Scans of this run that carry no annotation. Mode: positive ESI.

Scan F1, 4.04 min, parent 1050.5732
             m/z    Rel. Int. [%]
         462.271               14
         480.282              100
         481.288               37
         498.294               44
         516.299               23
         532.304                9
         538.287               20
        1031.596               29
        1032.614               13
        1047.602               11

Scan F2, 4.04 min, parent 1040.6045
             m/z    Rel. Int. [%]
         462.274               12
         480.280              100
         481.285               39
         498.289               42
         516.302               37
         538.283               58
         539.280               16
        1031.594               49
        1032.605               34
        1033.577               16

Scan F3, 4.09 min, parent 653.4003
             m/z    Rel. Int. [%]
         126.022               10
         263.138                8
         275.209              100
         276.215               18
         337.247               12
         462.271               13
         480.277               34
         481.291               19
         552.218                8
         570.221                9

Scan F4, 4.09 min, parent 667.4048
             m/z    Rel. Int. [%]
         126.019               12
         286.180                9
         302.202                7
         303.168                7
         303.213              100
         304.216               10
         462.258               17
         480.279               35
         481.285               15
         498.297               13

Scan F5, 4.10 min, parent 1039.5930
             m/z    Rel. Int. [%]
         462.267               18
         480.281              100
         481.283               66
         482.281               31
         483.271               19
         498.292               29
         516.301               29
         532.296               34
        1031.587               50
        1032.605               32

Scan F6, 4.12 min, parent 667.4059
             m/z    Rel. Int. [%]
         126.023               19
         177.058                7
         303.212              100
         304.217               16
         337.259                7
         355.267                7
         462.276               10
         480.280               35
         482.290                9
         498.282                9

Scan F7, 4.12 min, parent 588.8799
             m/z    Rel. Int. [%]
         126.024               18
         146.165              100
         147.169               10
         314.143                7
         335.234                8
         337.258                8
         355.260               10
         462.271               38
         480.279               57
         481.286               28

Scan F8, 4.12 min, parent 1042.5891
             m/z    Rel. Int. [%]
         478.256               13
         480.278              100
         481.284               20
         498.289               36
         516.290               20
         532.301               28
         538.279               29
         539.289               12
        1031.581               37
        1032.601               25

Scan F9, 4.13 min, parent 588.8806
             m/z    Rel. Int. [%]
         126.023               19
         146.167              100
         147.117               10
         147.171               21
         191.139                9
         337.248               19
         462.271               12
         480.281               38
         481.281               10
         496.279               11

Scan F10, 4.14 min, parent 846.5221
             m/z    Rel. Int. [%]
         126.025               17
         146.167               84
         462.270               20
         480.276              100
         481.283               26
         482.266               15
         496.288               11
         498.279               23
         661.469               27
         662.450               10

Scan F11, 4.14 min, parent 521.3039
             m/z    Rel. Int. [%]
         126.022               61
         128.020              100
         159.114               26
         337.252               31
         338.252               38
         355.263               19
         464.268               41
         465.273               19
         482.284               45
         483.282               18

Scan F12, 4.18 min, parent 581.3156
             m/z    Rel. Int. [%]
         126.025               16
         173.091               16
         215.141              100
         216.146               20
         243.132               26
         326.171               36
         379.197               37
         397.208               38
         415.223               15
         563.291               39

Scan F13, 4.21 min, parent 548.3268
             m/z    Rel. Int. [%]
          86.099               12
         199.181              100
         200.182               15
         203.103               16
         215.138               14
         227.175               69
         231.096               29
         244.167               34
         302.138               17
         325.186               23

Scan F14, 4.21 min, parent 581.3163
             m/z    Rel. Int. [%]
         173.094               17
         197.129               18
         215.139              100
         216.144               14
         243.134               20
         308.160               14
         326.171               26
         379.199               16
         397.208               16
         563.291               26

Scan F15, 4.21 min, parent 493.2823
             m/z    Rel. Int. [%]
         100.078               14
         119.049               22
         126.024               22
         155.119               57
         184.077               14
         229.200               29
         251.071               36
         265.087              100
         266.089               21
         493.283               41

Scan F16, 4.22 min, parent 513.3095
             m/z    Rel. Int. [%]
         126.023              100
         335.237               33
         337.253               45
         353.247               33
         355.264               28
         460.250               19
         462.267               49
         478.263               29
         480.278               42
         496.272               32

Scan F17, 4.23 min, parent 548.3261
             m/z    Rel. Int. [%]
          86.098               12
         199.181              100
         203.103               21
         211.144               12
         227.176               53
         231.098               20
         244.164               22
         310.214               12
         325.188               23
         358.210               12

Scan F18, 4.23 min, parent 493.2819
             m/z    Rel. Int. [%]
         126.021               64
         155.120               37
         159.117               33
         197.130               28
         229.204               47
         251.069               54
         265.083              100
         335.236               52
         353.252               38
         493.283               83

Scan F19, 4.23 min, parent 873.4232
             m/z    Rel. Int. [%]
         231.061               11
         388.101               37
         462.266               11
         473.188               23
         501.188               61
         502.186               19
         572.225              100
         573.227               26
         643.261               74
         644.264               16

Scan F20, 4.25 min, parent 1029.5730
             m/z    Rel. Int. [%]
         462.267               53
         478.264               37
         480.277               63
         481.282               18
         496.273              100
         497.277               32
         498.287               53
         499.293               20
         514.284               35
         516.299               22

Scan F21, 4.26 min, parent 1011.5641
             m/z    Rel. Int. [%]
         460.254               20
         462.269               55
         464.283               55
         465.285               15
         478.262               40
         480.278               60
         496.273              100
         497.276               28
         498.289               70
         514.286               21

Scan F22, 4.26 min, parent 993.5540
             m/z    Rel. Int. [%]
         460.255               21
         462.267               49
         464.282               76
         478.262               31
         480.277               45
         482.288               12
         496.274              100
         497.277               31
         498.288               88
         499.292               12

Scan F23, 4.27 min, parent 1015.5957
             m/z    Rel. Int. [%]
         462.268              100
         463.271               34
         464.277               21
         480.278               77
         481.281               25
         496.274               11
         498.289               71
         499.292               18
         516.299               29
         517.304               10

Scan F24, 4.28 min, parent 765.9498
             m/z    Rel. Int. [%]
         337.253                8
         462.269              100
         463.270               28
         464.284               18
         480.278               81
         481.282               21
         498.288               73
         499.291               20
         516.300               39
         517.303               14

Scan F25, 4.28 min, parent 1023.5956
             m/z    Rel. Int. [%]
         462.273               26
         480.279               43
         481.288               16
         496.272               16
         498.290               88
         499.295               23
         516.300              100
         517.304               29
        1015.600               45
        1016.602               24

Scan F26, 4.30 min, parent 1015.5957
             m/z    Rel. Int. [%]
         337.253                7
         462.268              100
         463.272               32
         464.277               12
         480.280               69
         481.282               25
         498.289               54
         499.294               20
         516.302               22
         517.302                7

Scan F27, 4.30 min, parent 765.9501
             m/z    Rel. Int. [%]
         337.253               13
         462.268              100
         463.270               32
         464.276               22
         480.277               70
         481.282               20
         498.289               64
         499.291               23
         516.301               30
         517.304               10

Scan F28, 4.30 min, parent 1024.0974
             m/z    Rel. Int. [%]
         462.266               22
         480.283               45
         498.291               92
         499.293               18
         516.298              100
         517.306               21
         518.299               11
        1015.595               44
        1016.605               23
        1017.595               12

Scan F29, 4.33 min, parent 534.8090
             m/z    Rel. Int. [%]
         175.122                5
         337.251               29
         462.268              100
         463.276               28
         464.270               10
         465.272                5
         480.280               21
         481.285                6
         498.290                9
         520.265                6

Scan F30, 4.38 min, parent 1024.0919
             m/z    Rel. Int. [%]
         462.268               58
         480.281               65
         498.288              100
         499.289               29
         500.297               17
         516.302               88
         517.295               29
        1015.599               34
        1016.611               33
        1017.609               14

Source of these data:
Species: Mus musculus
Instrument: maXis
Sample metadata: treatment: gavage of Tyrosocholic acid; background: antibiotic treated (ampicillin, vancomycin, neomycin, metronidazole); method: C18 reverse phase, ESI positive, maXis Impact HD; material: ileum; health: healthy; extract: methanol-water (7:3)
Dataset: Antibiotic Mice All Tissue
